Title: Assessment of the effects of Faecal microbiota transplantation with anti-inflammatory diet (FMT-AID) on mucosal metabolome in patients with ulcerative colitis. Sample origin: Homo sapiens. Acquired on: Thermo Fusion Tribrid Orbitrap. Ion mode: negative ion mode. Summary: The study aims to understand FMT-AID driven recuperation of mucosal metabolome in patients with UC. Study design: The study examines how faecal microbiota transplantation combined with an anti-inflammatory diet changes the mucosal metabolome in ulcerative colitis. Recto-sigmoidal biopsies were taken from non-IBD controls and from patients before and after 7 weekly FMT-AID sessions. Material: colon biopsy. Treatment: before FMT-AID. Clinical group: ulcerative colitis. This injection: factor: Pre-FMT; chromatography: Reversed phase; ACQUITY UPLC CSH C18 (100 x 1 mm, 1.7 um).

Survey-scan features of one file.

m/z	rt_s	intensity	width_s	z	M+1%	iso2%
297.1346	555	3.2e4	7	-	-	-
335.1016	555	3.1e4	7	-	-	-
357.0618	555	2.4e4	7	-	-	-
221.1184	555	2.4e4	9	-	-	-
399.2025	555	2.3e4	7	-	-	-
386.0454	555	1.1e4	12	-	-	-
397.2270	555	9.5e3	12	-	-	-
487.2375	555	9.5e3	16	-	-	-
333.1354	555	8.7e3	21	-	-	-
437.2158	557	1.1e5	9	1	22	-
411.2390	557	9.7e4	9	1	25	-
380.2211	557	9.3e4	7	-	-	-
431.2288	557	4.6e4	7	-	-	-
294.1841	557	4.4e4	7	-	-	-
409.2233	557	3.4e4	16	-	-	-
405.2051	557	2.9e4	12	-	-	-
371.2439	557	2.4e4	18	-	-	-
451.2314	557	2.3e4	11	-	-	-
271.1552	557	2.2e4	18	-	-	-
415.2338	557	2.0e4	7	-	-	-
279.1238	557	1.8e4	7	-	-	-
417.1894	557	1.7e4	9	-	-	-
337.1660	557	1.1e4	20	-	-	-
130.9282	557	1.0e4	27	-	-	-
257.1760	557	9.6e3	14	-	-	-
464.3147	557	8.5e3	9	-	-	-
100.9446	557	7.6e3	12	-	-	-
91.0129	559	3.6e4	28	-	-	-
209.1547	559	3.6e4	7	-	-	-
279.1604	559	2.3e4	7	-	-	-
451.2453	559	2.1e4	14	-	-	-
429.2494	559	1.3e4	9	-	-	-
239.0926	561	1.1e5	7	-	-	-
177.0921	561	4.4e4	9	-	-	-
189.1285	561	3.6e4	11	-	-	-
238.0722	561	1.8e4	21	-	-	-
375.1851	561	1.5e4	77	-	-	-
213.9639	561	9.9e3	82	-	-	-
535.3107	561	8.6e3	16	-	-	-
173.1183	562	1.0e5	9	-	-	-
483.1693	562	9.5e4	7	-	-	-
269.1396	562	8.7e4	11	1	14	-
658.1729	562	7.4e4	9	1	42	-
487.1927	562	6.7e4	7	-	-	-
233.1184	562	6.5e4	9	-	-	-
293.1796	562	5.9e4	27	-	-	-
431.1713	562	5.8e4	7	-	-	-
632.1730	562	5.8e4	7	-	-	-
682.1501	562	5.7e4	9	1	40	-
481.1756	562	5.7e4	7	-	-	-
327.2178	562	5.6e4	14	1	21	-
728.1561	562	5.0e4	7	1	42	-
73.3519	562	3.8e4	7	-	-	-
650.1395	562	2.9e4	7	-	-	-
750.1376	562	2.2e4	9	-	-	-
365.2101	562	2.1e4	7	-	-	-
209.0820	562	2.1e4	9	-	-	-
469.1535	562	2.0e4	9	-	-	-
299.0528	562	1.9e4	35	-	-	-
301.1657	562	1.4e4	11	-	-	-
432.2241	562	1.2e4	9	-	-	-
512.2687	562	9.6e3	25	-	-	-
116.9145	562	6.9e3	20	-	-	-
429.2130	564	1.2e5	12	-	-	-
393.2283	564	5.8e4	16	-	-	-
397.2205	564	2.8e4	11	-	-	-
330.1748	564	2.2e4	9	-	-	-
421.1488	564	1.2e4	12	-	-	-
100.9258	564	1.1e4	69	-	-	-
241.1446	566	8.4e4	9	-	-	-
195.1027	566	4.1e4	7	-	-	-
267.1604	566	2.1e4	37	-	-	-
375.2178	566	1.9e4	18	-	-	-
239.0598	566	1.4e4	14	-	-	-
247.1704	566	1.2e4	12	-	-	-
130.9465	566	1.0e4	14	-	-	-
420.2674	568	1.2e5	9	1	25	-
403.1895	568	1.0e5	7	-	-	-
227.0481	568	9.7e4	9	-	-	-
430.2082	568	7.2e4	7	-	-	-
420.3415	568	5.3e4	7	-	-	-
499.1643	568	3.0e4	7	-	-	-
420.2769	568	2.7e4	7	-	-	-
229.0452	568	2.6e4	7	-	-	-
223.1340	568	2.2e4	11	-	-	-
267.1141	568	1.9e4	7	-	-	-
396.8909	568	1.3e4	18	-	-	-
116.9305	568	8.4e3	14	-	-	-
164.9569	568	8.1e3	9	-	-	-
256.1920	569	9.0e4	7	-	-	-
464.2767	569	7.5e4	9	1	27	-
316.9480	569	6.7e4	20	-	-	-
191.1077	569	5.2e4	9	-	-	-
394.2966	569	4.6e4	7	-	-	-
795.5034	569	3.7e4	7	-	-	-
105.0623	569	3.1e4	7	-	-	-
183.1390	569	2.9e4	7	-	-	-
384.9356	569	2.7e4	14	-	-	-
105.0634	569	1.6e4	7	-	-	-
478.2555	569	1.1e4	7	-	-	-
